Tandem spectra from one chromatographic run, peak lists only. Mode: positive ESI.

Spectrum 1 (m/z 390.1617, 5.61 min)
157.0692:33 235.0153:33 237.0783:48 245.1248:35 335.2991:41 337.1672:34 338.0520:41 355.2756:34 368.2395:71 372.2401:52 377.2359:34 383.1772:100 385.1656:34 387.2531:48

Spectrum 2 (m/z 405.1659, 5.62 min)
155.9741:6 168.0179:6 229.1408:10 305.2402:8 331.7091:6 376.2819:11 379.2027:10 387.2512:100 388.2532:22 388.2807:11 389.2960:7 391.2555:9 403.2477:9 403.3319:6

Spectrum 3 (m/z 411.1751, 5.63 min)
105.0741:83 136.0629:100 156.0430:71 209.1726:54 233.9888:56 239.1276:76 240.1263:77 255.1185:51 256.1237:51 269.1354:53 281.1449:79 314.0996:52 319.1945:49 402.2621:53

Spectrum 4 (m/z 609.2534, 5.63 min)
132.8284:38 186.9598:38 237.1255:38 264.1526:37 270.1306:35 298.1340:43 333.2041:44 334.2110:35 448.0201:36 547.3975:100 548.4021:63 567.1272:37 572.2188:38 607.3340:40

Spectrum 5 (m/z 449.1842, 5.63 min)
133.0578:100 145.1035:80 161.1155:97 163.0028:83 232.1115:78 239.1399:80 250.2489:82 305.0560:85 336.1711:80 372.9933:88 374.2165:82 393.2813:80 401.2037:80 426.1920:83

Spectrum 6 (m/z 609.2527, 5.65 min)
143.0852:25 223.1144:23 246.1829:23 295.1798:23 333.2060:38 393.8580:22 426.3457:30 515.2698:40 547.3942:100 548.4011:33 565.4139:56 606.4150:22 607.3456:30 607.4267:24

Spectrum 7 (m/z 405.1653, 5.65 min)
168.0670:31 173.0803:31 221.0445:34 292.1006:35 324.1600:31 352.1927:30 356.6621:31 376.2862:62 387.2543:100 388.2818:48 396.2351:31 402.2190:52 403.2533:44 403.3285:49

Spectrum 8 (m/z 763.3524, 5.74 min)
133.1008:5 196.1311:6 223.1503:6 321.1658:5 411.2383:6 504.2802:7 566.4194:4 651.4016:9 742.5079:5 744.5210:6 759.4976:32 760.5069:52 761.4332:5 761.5148:100

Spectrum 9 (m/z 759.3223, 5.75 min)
396.1245:58 410.2426:63 504.2855:59 505.2601:57 565.4045:58 594.2584:61 651.4075:100 666.4074:56 741.4875:92 743.5322:57 756.4453:65 757.2832:60 757.3788:81 757.4775:93

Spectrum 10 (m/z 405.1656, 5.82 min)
387.2509:100 388.2533:28 389.2567:5 402.3188:2 403.2436:3

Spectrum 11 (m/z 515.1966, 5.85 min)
136.0867:61 175.1442:58 186.9507:76 284.1260:58 316.2267:72 387.3414:67 400.0908:74 414.0544:68 452.2173:60 471.3655:59 485.2089:84 512.2642:100 512.7754:77 513.2725:73

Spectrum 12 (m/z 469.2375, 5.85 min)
159.0837:38 187.1004:32 189.1298:34 244.0519:31 293.1423:35 302.0400:32 319.2560:34 338.6900:35 411.0916:33 421.1913:35 439.1773:39 450.2463:33 467.2748:100 467.3068:96

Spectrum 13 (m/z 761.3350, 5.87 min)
106.9200:7 171.0942:7 296.1763:6 373.2729:8 391.2070:7 409.2175:8 519.2181:7 601.6900:7 741.5006:8 742.4877:8 743.5083:11 757.4683:15 759.1326:9 759.5027:100

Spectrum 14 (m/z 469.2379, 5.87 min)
105.9715:52 106.0719:45 137.0917:46 168.1191:46 181.1283:47 237.1140:46 286.2000:49 334.1721:47 400.7448:49 422.7824:46 450.6708:47 457.2340:46 466.5347:61 467.3013:100

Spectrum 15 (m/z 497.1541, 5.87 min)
184.9891:55 239.2377:68 249.1496:69 286.1091:56 313.2849:74 314.2775:67 331.2836:54 441.2388:81 451.7402:55 482.3038:81 482.3364:75 495.2655:100 495.3303:61 495.3729:79

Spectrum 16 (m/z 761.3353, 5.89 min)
204.1101:4 256.1295:4 411.2371:8 430.1421:4 531.3264:4 584.7650:4 623.3655:5 654.2686:5 734.3618:5 741.4896:7 742.4836:10 758.4828:4 759.1661:4 759.4988:100

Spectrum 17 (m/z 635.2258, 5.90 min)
135.0812:34 368.1638:36 393.2626:35 426.2754:34 481.3011:32 508.3249:32 519.1180:32 536.3105:100 543.3032:34 609.1173:38 620.8573:34 623.5974:31 632.3911:36 632.4659:35

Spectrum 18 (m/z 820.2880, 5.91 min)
159.1191:16 227.2012:20 243.9839:17 244.1052:16 280.2388:23 320.2528:19 451.1607:17 491.2530:18 492.2554:20 504.2739:24 608.3234:100 609.3319:34 817.4366:18 818.3371:18

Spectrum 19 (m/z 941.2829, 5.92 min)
221.1811:60 223.1119:70 313.1877:70 356.2120:68 477.7126:60 497.2708:100 497.3389:82 497.7695:59 504.2839:69 681.2695:59 704.2516:60 869.4425:75 937.2960:81 939.4636:63

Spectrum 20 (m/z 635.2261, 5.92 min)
123.0484:32 133.1317:32 216.1492:30 301.2180:32 303.2245:33 313.2758:45 411.7744:30 412.2874:32 536.3051:100 537.3137:92 538.3198:34 550.2922:37 610.3065:32 633.3692:48

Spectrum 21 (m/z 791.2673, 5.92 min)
147.1173:14 196.1347:12 302.1726:100 303.1757:23 313.2758:13 402.2291:13 508.3486:15 568.3434:16 594.3495:13 612.3630:13 630.3686:22 631.3783:15 789.2922:15 789.5201:18

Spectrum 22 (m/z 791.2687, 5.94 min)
196.1337:11 302.1735:100 303.1760:20 307.1580:5 383.1356:5 402.2244:11 515.3102:21 568.3535:7 569.3322:5 594.3411:10 612.3647:13 613.3602:6 630.3666:23 631.3752:22

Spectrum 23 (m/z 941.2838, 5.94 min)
119.0811:60 125.0186:57 173.0921:98 181.1309:62 203.1446:67 215.9942:64 281.1852:77 298.2071:76 307.1494:61 325.2256:78 351.2679:60 464.1660:61 869.4435:100 939.4797:59

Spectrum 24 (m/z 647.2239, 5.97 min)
184.9619:85 196.1342:93 223.2070:79 247.1146:84 290.1802:85 299.1403:82 367.1945:85 435.2708:87 465.3799:97 523.2547:99 548.3096:100 579.2440:85 611.3293:82 645.3807:94

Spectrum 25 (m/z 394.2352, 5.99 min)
121.0631:66 129.0668:61 133.0628:100 146.1052:67 149.1298:65 150.1034:67 175.1524:77 229.0842:66 294.1794:65 308.2418:99 319.3809:64 325.2614:62 375.8206:66 391.2428:87

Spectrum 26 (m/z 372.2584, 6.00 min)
95.0836:16 98.1052:11 111.1181:13 205.1918:14 212.2034:15 228.2038:11 319.2993:42 320.2965:16 336.3274:41 337.3108:57 338.3093:23 352.1709:11 354.3370:100 355.3248:30

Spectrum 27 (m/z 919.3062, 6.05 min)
119.0917:35 147.0639:37 201.1088:52 343.9804:30 345.1698:50 365.2783:35 401.2158:39 429.2428:31 546.3096:32 630.3425:30 829.4324:44 915.5258:100 916.5159:91 917.5187:61

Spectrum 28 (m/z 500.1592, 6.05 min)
134.0960:10 299.1453:11 318.1688:12 334.1794:12 347.1988:12 383.2143:30 383.7167:11 393.1798:12 431.7257:10 436.7784:11 497.2685:100 497.3553:11 497.7679:89 498.2696:57

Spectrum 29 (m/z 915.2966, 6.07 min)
177.1012:66 201.1130:100 211.1419:58 230.9945:59 291.1765:68 341.2402:58 497.2646:94 515.3294:60 529.3231:62 549.7994:60 629.3494:74 668.2889:60 685.4042:62 913.4984:68

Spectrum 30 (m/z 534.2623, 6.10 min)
126.0916:29 127.1008:10 150.1302:9 166.1213:27 182.1552:10 194.1186:100 195.1202:26 225.1602:36 509.1549:12 515.3016:10 531.3036:11 531.3582:14 532.3116:30 532.3517:11

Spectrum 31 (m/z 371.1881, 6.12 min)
137.0706:42 146.1053:59 198.1470:49 205.0636:42 206.0965:48 231.0825:45 267.0917:59 294.0635:49 315.2372:49 339.7206:44 354.2917:60 354.3386:45 369.2666:100 369.3260:59

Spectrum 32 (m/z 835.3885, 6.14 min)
211.1242:15 217.2008:14 227.0466:14 240.1492:17 293.2177:17 355.1985:14 674.8542:14 769.4124:14 831.5598:23 832.3930:17 832.5577:36 833.4329:16 833.4780:16 833.5745:100

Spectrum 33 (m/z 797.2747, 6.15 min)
145.0991:59 184.9592:84 186.9606:100 383.2214:51 385.2182:56 414.1885:63 481.1547:59 533.2407:58 639.2180:59 711.3191:59 764.2766:51 794.4539:62 795.3832:55 795.4677:97

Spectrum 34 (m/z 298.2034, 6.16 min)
112.9386:29 121.0980:37 123.1167:36 159.1149:43 172.1340:40 225.1404:26 236.1507:26 238.2230:38 243.1451:26 257.2533:36 263.2350:26 280.2630:34 281.2503:100 282.2509:35

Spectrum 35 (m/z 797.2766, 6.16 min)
119.0896:52 145.1038:85 151.1119:50 227.0884:53 346.1991:56 419.1926:55 536.2635:53 551.3235:74 577.3914:54 740.5501:73 743.3670:62 758.5651:100 793.4168:74 793.5777:51

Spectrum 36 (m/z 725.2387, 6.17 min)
123.0805:51 157.1146:46 180.1063:50 297.1183:49 308.1646:46 350.1568:58 432.7166:54 499.2217:48 512.2715:50 612.3212:66 686.5092:84 705.5177:60 723.2772:100 723.5035:50

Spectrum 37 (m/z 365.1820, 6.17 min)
105.0698:24 149.0932:23 160.1095:26 167.0934:25 187.1577:23 231.1457:26 240.1353:26 249.1927:31 263.1975:23 286.2971:31 316.2976:24 331.2676:30 347.2595:100 349.2674:30

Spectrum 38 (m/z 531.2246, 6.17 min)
105.0739:38 134.9932:38 157.1071:45 181.0878:38 194.1184:100 261.1859:36 276.0370:36 346.1918:40 374.1844:37 412.3798:37 423.1663:36 467.2515:36 518.3287:36 528.3199:38

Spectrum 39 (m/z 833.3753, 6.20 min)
98.9762:30 163.1122:31 176.1121:32 240.1260:36 356.2377:33 358.1407:31 377.1599:59 391.2166:38 428.2162:37 744.8107:32 766.6099:34 829.5355:41 830.5567:51 831.5571:100

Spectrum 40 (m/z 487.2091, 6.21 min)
117.0398:83 131.0871:78 159.1189:75 184.9536:94 186.9523:100 222.1436:100 233.0825:70 236.1554:70 287.1462:95 343.6565:72 373.2245:74 426.2132:80 484.0831:93 484.3623:72

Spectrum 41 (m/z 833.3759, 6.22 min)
109.0310:28 225.1264:24 267.1401:25 377.1599:25 411.3136:25 677.4977:27 704.0922:25 787.4444:27 814.4252:24 821.7448:25 829.5439:32 830.5487:45 831.4853:34 831.5558:100

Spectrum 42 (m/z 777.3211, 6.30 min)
170.9959:18 355.2191:18 369.2631:16 428.2279:17 431.2312:100 432.2303:33 433.2390:17 433.3195:19 434.2632:23 435.1076:15 450.2421:17 731.4952:33 774.4739:28 775.4875:45

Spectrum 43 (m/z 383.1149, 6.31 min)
98.9760:11 158.9979:18 170.0340:20 170.9964:20 179.0855:9 209.1339:12 211.1472:16 259.1357:51 268.1417:35 363.3040:98 364.3070:21 366.2537:100 366.7529:12 375.2576:26

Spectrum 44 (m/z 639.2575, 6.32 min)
159.1210:32 177.1537:30 295.1906:35 302.0878:34 378.2380:33 379.3612:34 415.7437:34 468.2417:39 479.3606:32 593.3637:34 636.4210:43 637.3348:58 637.4112:100 637.4658:57

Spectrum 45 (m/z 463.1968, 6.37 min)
175.0222:11 184.9634:16 199.0949:11 201.1655:12 219.1776:11 327.1416:14 337.1619:27 367.2455:12 383.2057:100 384.2064:22 385.2109:10 426.3424:11 447.3448:13 460.2936:12

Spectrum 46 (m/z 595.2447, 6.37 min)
174.0705:46 184.9607:62 191.0479:46 202.1334:49 283.1795:49 291.1443:47 317.1188:57 328.1512:50 383.2016:47 422.7957:50 433.3638:67 434.3718:72 581.4071:53 593.3752:100

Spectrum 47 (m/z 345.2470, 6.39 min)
105.0704:100 106.0732:15 112.1190:15 133.0496:27 178.0815:16 228.1500:16 277.1201:15 302.1450:62 306.2203:19 307.2240:17 312.0914:16 324.2922:19 325.2969:33 345.2440:16

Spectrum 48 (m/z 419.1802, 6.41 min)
150.1047:38 153.8136:43 155.0696:36 226.1163:37 270.2338:43 293.1361:37 307.1871:100 334.2056:38 337.2392:37 365.1277:39 366.7532:37 385.3167:50 400.2355:37 419.1794:74

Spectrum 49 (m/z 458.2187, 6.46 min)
186.1453:34 202.1185:34 257.1959:36 293.1967:36 297.2302:39 315.1821:87 316.1873:49 320.2151:44 354.1731:36 365.2690:36 375.3052:38 378.7209:37 383.2082:44 441.3178:100

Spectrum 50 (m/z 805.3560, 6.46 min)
133.0664:34 133.1032:38 233.1564:35 278.0991:36 383.1992:52 391.2880:26 437.2534:30 458.3260:50 603.4257:45 617.1647:27 619.4111:42 621.4303:100 644.3890:50 803.5193:62

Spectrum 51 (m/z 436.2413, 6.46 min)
98.0632:7 102.0933:10 120.1013:10 121.1063:10 201.1627:10 369.2556:8 372.2888:45 373.2984:9 374.2920:10 386.3059:17 404.3169:100 405.3192:30 406.3214:9 418.3342:14

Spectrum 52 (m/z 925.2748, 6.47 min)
211.1450:14 235.1522:13 309.0999:13 458.3195:16 459.3205:14 490.2340:15 493.2833:16 576.2938:13 583.2140:13 625.0919:15 640.3112:16 922.0084:100 923.0139:27 923.4593:15

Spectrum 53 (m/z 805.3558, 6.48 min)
121.1019:42 379.2172:33 391.2906:43 419.2502:34 435.2395:35 437.2502:74 458.3252:38 503.8142:32 603.4370:36 621.4349:100 622.4360:88 623.4567:47 770.5295:32 803.5299:80

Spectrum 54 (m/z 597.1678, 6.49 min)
184.9637:17 321.1706:11 422.2849:17 471.2443:20 481.2163:14 509.2506:15 537.2852:20 538.2835:14 551.2682:14 566.2827:17 569.3061:28 573.3127:14 594.3558:12 595.3812:100

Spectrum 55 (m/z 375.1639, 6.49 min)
119.0826:70 141.9990:68 144.0790:100 145.0984:61 157.1024:75 247.0915:63 263.2213:67 279.1989:62 300.1674:62 303.2817:62 316.1866:62 318.0044:61 320.7071:61 333.1887:63

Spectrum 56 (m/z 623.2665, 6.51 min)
121.0997:43 184.9597:48 186.1021:40 326.1503:44 347.2268:47 373.2652:56 517.2579:40 561.4142:86 562.4118:100 619.4041:46 620.3859:67 620.9165:39 621.2296:49 621.3151:42

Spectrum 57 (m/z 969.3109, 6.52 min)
131.0853:69 134.0993:70 147.0851:73 305.1525:100 358.2335:76 417.2131:78 485.2158:76 541.3284:76 551.2538:70 577.1977:73 577.2455:89 588.8351:74 648.2623:73 676.3093:74

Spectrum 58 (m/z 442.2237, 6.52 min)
133.0869:20 147.0771:13 165.0921:27 177.1107:18 194.0496:11 209.1153:36 247.2060:13 291.2308:32 292.2388:12 313.2715:12 315.1809:100 316.1847:37 317.1808:16 423.3201:10

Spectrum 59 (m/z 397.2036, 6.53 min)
101.1136:7 115.8648:6 121.0648:18 133.0831:17 165.0932:14 181.1213:6 181.1809:6 209.1179:11 263.1295:8 271.1540:100 272.1582:15 379.2910:7 394.2954:6 395.3156:10

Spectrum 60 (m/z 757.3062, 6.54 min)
121.0976:58 145.0529:56 164.1223:47 184.9612:56 419.2319:55 433.2560:52 511.2860:50 533.3349:52 577.4133:51 685.5009:52 731.9175:50 741.4855:100 743.5037:61 755.4547:77

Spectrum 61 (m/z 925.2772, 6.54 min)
179.0737:11 290.1671:11 367.9636:14 458.3182:19 474.2675:12 492.2872:26 494.2727:16 505.3031:11 677.9845:14 705.3049:12 922.0021:100 922.5250:16 923.0172:24 923.5458:15

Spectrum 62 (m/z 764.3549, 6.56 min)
191.1091:3 366.2142:4 370.2428:4 392.2164:5 393.2260:4 419.1827:4 587.4347:5 649.3884:4 651.4065:4 760.2309:3 760.5011:28 761.2463:3 761.5143:100 762.5197:57

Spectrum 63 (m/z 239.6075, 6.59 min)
113.0441:52 157.0919:52 159.1211:63 162.9770:56 163.0510:53 165.1208:75 170.9972:49 196.1040:47 201.1013:48 204.1193:100 218.1378:89 220.1339:53 223.1647:49 225.1479:91

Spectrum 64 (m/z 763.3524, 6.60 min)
395.2727:2 553.3289:3 604.4374:2 605.4344:3 651.4039:4 652.4132:3 742.4871:3 743.4951:2 745.5203:2 759.4214:2 759.5007:34 760.5024:36 761.5156:100

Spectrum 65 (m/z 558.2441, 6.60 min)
108.0420:25 158.1037:18 186.9505:20 290.1342:37 304.1515:20 321.1526:20 368.1780:19 403.2410:19 526.3464:39 528.3640:100 529.3628:30 538.3846:19 555.4150:29 556.3630:25

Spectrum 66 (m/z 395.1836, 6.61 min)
119.0845:35 120.0882:27 135.0855:27 152.0475:29 165.0897:45 183.1095:27 209.1179:37 220.1429:28 263.1219:26 271.1543:100 272.1591:43 352.7005:27 393.2150:47 393.2844:56

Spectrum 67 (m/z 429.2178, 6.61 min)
99.0493:15 105.0717:15 124.0766:15 144.0675:16 157.0720:16 229.0776:21 275.1578:15 304.1981:16 309.6751:16 324.3245:15 358.1742:16 390.2453:32 413.3091:25 427.3028:100

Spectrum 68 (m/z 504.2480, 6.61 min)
158.9646:32 158.9957:30 162.1285:38 164.1124:28 171.0644:45 177.0585:26 313.2749:28 377.2542:32 472.3420:37 473.3486:29 486.3560:100 487.3596:36 488.3666:38 501.3561:25

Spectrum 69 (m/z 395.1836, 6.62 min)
165.0917:18 247.2041:18 271.1554:100 272.1530:41 288.1585:18 322.7178:16 351.3001:19 369.3146:22 379.2623:40 390.2547:17 392.2669:23 392.3246:25 393.2805:16 393.3224:16

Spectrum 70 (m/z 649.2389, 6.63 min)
134.0968:60 186.9589:56 210.1266:65 281.1753:54 301.1394:57 341.2254:59 354.3248:50 390.2529:67 406.3548:54 435.2593:53 523.2509:67 550.3235:100 551.3304:50 646.3663:59

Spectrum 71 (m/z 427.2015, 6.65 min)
134.0494:47 136.1241:47 149.1372:50 161.0907:45 185.1380:53 240.1357:59 347.2515:47 381.2440:49 390.2527:100 390.3005:59 391.2724:44 425.2677:49 425.3106:53 425.3538:48

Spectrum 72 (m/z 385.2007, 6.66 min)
105.0675:12 156.0980:8 176.0517:9 210.1558:8 217.1614:10 241.1080:9 268.1400:12 330.6522:8 365.3198:18 366.2544:13 366.3265:13 366.7480:11 383.2042:100 383.3241:18

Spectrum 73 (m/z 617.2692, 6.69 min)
125.1332:12 149.1323:16 157.1014:13 186.9610:12 215.9825:15 240.0685:11 387.3960:25 405.4089:51 423.4167:49 441.4271:26 448.2376:18 455.7471:16 459.4422:100 599.4042:12

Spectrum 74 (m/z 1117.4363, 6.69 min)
251.1200:59 255.0900:70 278.0786:58 363.2407:63 469.2143:59 538.2262:64 545.1827:71 707.4100:76 715.9038:64 1099.4087:59 1103.4703:59 1113.5822:63 1114.7078:65 1115.5829:100

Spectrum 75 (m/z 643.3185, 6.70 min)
157.1055:39 265.1515:51 301.1364:65 330.7300:44 331.1753:44 342.0379:57 366.3027:51 461.3639:41 481.4251:53 543.3217:42 617.2357:40 640.4026:82 641.3527:48 641.4180:100

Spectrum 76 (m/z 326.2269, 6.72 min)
137.1295:50 147.1155:43 203.0689:41 214.1624:49 250.1438:55 250.2602:43 252.1416:42 270.3256:48 284.2963:94 286.3102:51 298.1822:42 306.2773:41 308.2914:60 326.2237:100

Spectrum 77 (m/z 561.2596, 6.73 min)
105.0736:67 165.0659:46 175.1374:52 203.1427:47 227.0777:44 283.0989:52 295.0826:56 369.2162:45 389.7562:73 392.2273:49 441.1548:48 460.7702:52 466.2197:45 559.3112:100

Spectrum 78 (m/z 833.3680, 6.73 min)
184.9613:25 221.1110:15 392.2667:13 488.3133:14 491.2743:16 578.2845:14 593.2798:16 619.2712:14 763.5273:15 829.5363:45 830.4460:14 830.5402:39 831.4403:39 831.5552:100

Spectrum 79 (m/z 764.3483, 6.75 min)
105.0707:3 157.0973:3 221.1530:3 391.2097:3 545.4125:3 605.4399:3 651.4146:3 743.5091:3 744.5057:3 760.5063:23 761.4087:3 761.5166:100 762.5214:81 762.6325:5

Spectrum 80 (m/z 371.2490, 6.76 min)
145.1027:6 150.0923:7 160.0730:6 170.9964:6 177.1291:7 211.0380:7 270.3118:9 276.1308:7 293.1630:7 332.1913:13 336.2387:9 351.2106:7 354.3952:8 369.2618:100

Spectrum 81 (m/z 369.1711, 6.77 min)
145.1027:12 178.0654:11 251.1622:12 293.1699:13 299.1723:13 305.2085:27 327.2265:27 329.2527:11 330.1596:12 330.7210:11 339.7457:13 352.2970:11 366.2981:100 367.3019:78

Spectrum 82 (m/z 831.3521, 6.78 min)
301.0884:36 313.2690:24 315.0971:26 510.7994:24 556.2576:25 677.2916:23 761.5078:27 763.5233:28 787.4001:28 813.5457:35 828.3854:25 828.4564:31 828.4906:25 829.5381:100

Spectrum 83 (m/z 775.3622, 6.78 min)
155.1021:50 209.1242:49 229.1101:55 473.3982:71 474.4009:65 491.4074:100 504.7592:52 594.3849:62 604.4735:86 671.3386:52 702.7950:50 744.2963:57 773.4296:72 773.4828:57

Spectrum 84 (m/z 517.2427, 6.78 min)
136.0647:41 159.1179:48 184.9642:100 186.1263:47 213.9891:42 228.1683:74 237.0820:43 245.1528:42 247.1072:49 277.0686:40 316.2403:43 499.3373:44 515.3189:57 515.4226:56

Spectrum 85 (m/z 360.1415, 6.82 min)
62.0325:68 100.1109:64 144.9805:60 147.1185:63 185.0814:62 205.1536:60 207.1193:69 248.1282:77 264.1749:64 288.2798:74 315.1620:64 330.8544:81 346.2315:71 347.3202:100

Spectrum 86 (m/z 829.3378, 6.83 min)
223.1434:97 244.1445:84 261.2237:86 301.0869:84 303.1196:93 327.1151:95 441.2003:89 479.2444:93 557.2910:97 575.2949:89 647.3242:100 660.2951:95 673.4547:91 825.5960:84

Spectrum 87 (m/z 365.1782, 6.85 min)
103.0533:7 105.0698:10 190.9878:6 207.1369:6 211.1139:7 263.2014:100 264.2041:41 265.2039:9 286.3127:8 294.0903:7 328.2360:8 333.2156:9 346.1470:7 347.2809:6

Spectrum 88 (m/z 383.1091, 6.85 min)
105.0853:100 173.0941:72 184.9638:89 189.9963:65 268.1426:77 275.0854:76 283.2412:70 302.2615:70 315.1732:74 331.6627:72 344.1728:72 355.7575:72 363.3077:86 381.2101:85

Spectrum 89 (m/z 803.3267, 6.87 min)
135.0802:31 391.2791:30 435.2354:56 436.2317:24 437.2377:31 583.4333:27 619.4171:100 620.4211:33 621.4242:23 694.2232:25 767.5040:29 800.3158:27 800.5671:23 801.5303:62

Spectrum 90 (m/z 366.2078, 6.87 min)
105.0694:37 137.0602:16 159.1357:15 181.1325:12 193.1241:12 197.0131:13 230.0662:12 263.2011:100 264.2024:16 298.1856:12 322.3067:13 342.1854:12 347.2589:29 348.2603:17

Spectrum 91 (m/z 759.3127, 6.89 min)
184.9634:10 282.2061:11 391.2043:9 603.4163:15 605.4402:12 636.0992:9 647.3829:13 651.3984:10 723.4774:13 741.3946:10 741.4954:15 743.5056:12 756.4848:11 757.4864:100

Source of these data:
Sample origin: Cyanobacteria
MS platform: maXis
Preparation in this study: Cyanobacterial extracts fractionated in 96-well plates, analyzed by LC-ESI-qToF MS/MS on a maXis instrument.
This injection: method: LC-ESI-qToF MS/MS, maXis
Data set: Cyanobacteria
